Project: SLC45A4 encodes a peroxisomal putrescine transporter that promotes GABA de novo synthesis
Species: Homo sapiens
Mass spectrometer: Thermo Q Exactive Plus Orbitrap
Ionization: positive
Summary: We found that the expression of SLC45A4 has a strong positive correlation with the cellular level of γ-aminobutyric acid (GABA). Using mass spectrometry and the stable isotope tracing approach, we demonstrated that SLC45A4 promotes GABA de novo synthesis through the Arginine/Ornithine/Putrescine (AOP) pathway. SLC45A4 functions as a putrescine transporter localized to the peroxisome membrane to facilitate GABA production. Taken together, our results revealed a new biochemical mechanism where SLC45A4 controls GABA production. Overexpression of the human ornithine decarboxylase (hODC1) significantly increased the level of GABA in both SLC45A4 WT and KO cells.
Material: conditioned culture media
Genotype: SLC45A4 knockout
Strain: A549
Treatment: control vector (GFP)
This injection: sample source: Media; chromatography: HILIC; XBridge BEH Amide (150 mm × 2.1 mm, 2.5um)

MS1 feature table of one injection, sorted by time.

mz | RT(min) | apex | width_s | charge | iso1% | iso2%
598.915 | 1.67 | 1.6e5 | 12 | 1 | 21 | -
616.942 | 1.67 | 4.7e4 | 11 | - | - | -
162.907 | 1.68 | 8.9e4 | 29 | - | - | -
555.890 | 1.69 | 1.3e5 | 5 | - | - | -
478.860 | 1.69 | 1.1e5 | 13 | - | - | -
569.906 | 1.69 | 7.1e4 | 6 | - | - | -
495.868 | 1.69 | 6.2e4 | 12 | - | - | -
120.056 | 1.71 | 4.3e4 | 31 | - | - | -
488.395 | 1.74 | 4.6e4 | 24 | - | - | -
366.139 | 1.79 | 4.3e4 | 17 | - | - | -
269.016 | 1.80 | 1.2e5 | 19 | - | - | -
365.136 | 1.82 | 1.8e5 | 92 | - | - | -
254.005 | 1.82 | 1.5e5 | 20 | - | - | -
247.034 | 1.82 | 1.2e5 | 18 | - | - | -
393.297 | 1.82 | 4.1e4 | 18 | - | - | -
264.060 | 1.82 | 1.1e5 | 21 | - | - | -
230.989 | 1.82 | 9.9e4 | 20 | - | - | -
301.056 | 1.82 | 5.8e4 | 19 | - | - | -
232.023 | 1.83 | 9.5e4 | 19 | - | - | -
163.983 | 1.84 | 4.2e4 | 18 | - | - | -
399.178 | 1.85 | 5.1e4 | 23 | - | - | -
337.105 | 1.85 | 2.0e5 | 93 | - | - | -
129.018 | 1.85 | 5.9e4 | 29 | - | - | -
249.049 | 1.87 | 1.8e5 | 21 | - | - | -
259.154 | 1.87 | 1.6e5 | 91 | - | - | -
289.293 | 1.87 | 5.5e4 | 26 | - | - | -
249.073 | 1.87 | 4.7e4 | 38 | - | - | -
226.055 | 1.87 | 4.3e4 | 13 | - | - | -
209.173 | 1.88 | 6.2e4 | 25 | - | - | -
384.207 | 1.89 | 1.9e5 | 89 | - | - | -
281.171 | 1.89 | 1.2e5 | 16 | - | - | -
402.117 | 1.89 | 8.8e4 | 20 | - | - | -
259.105 | 1.89 | 7.9e4 | 20 | - | - | -
287.100 | 1.89 | 7.4e4 | 19 | - | - | -
304.300 | 1.89 | 6.9e4 | 10 | - | - | -
239.089 | 1.89 | 6.1e4 | 92 | - | - | -
243.083 | 1.89 | 5.8e4 | 15 | - | - | -
199.073 | 1.89 | 5.8e4 | 17 | - | - | -
270.073 | 1.89 | 5.1e4 | 17 | - | - | -
293.196 | 1.89 | 4.7e4 | 21 | - | - | -
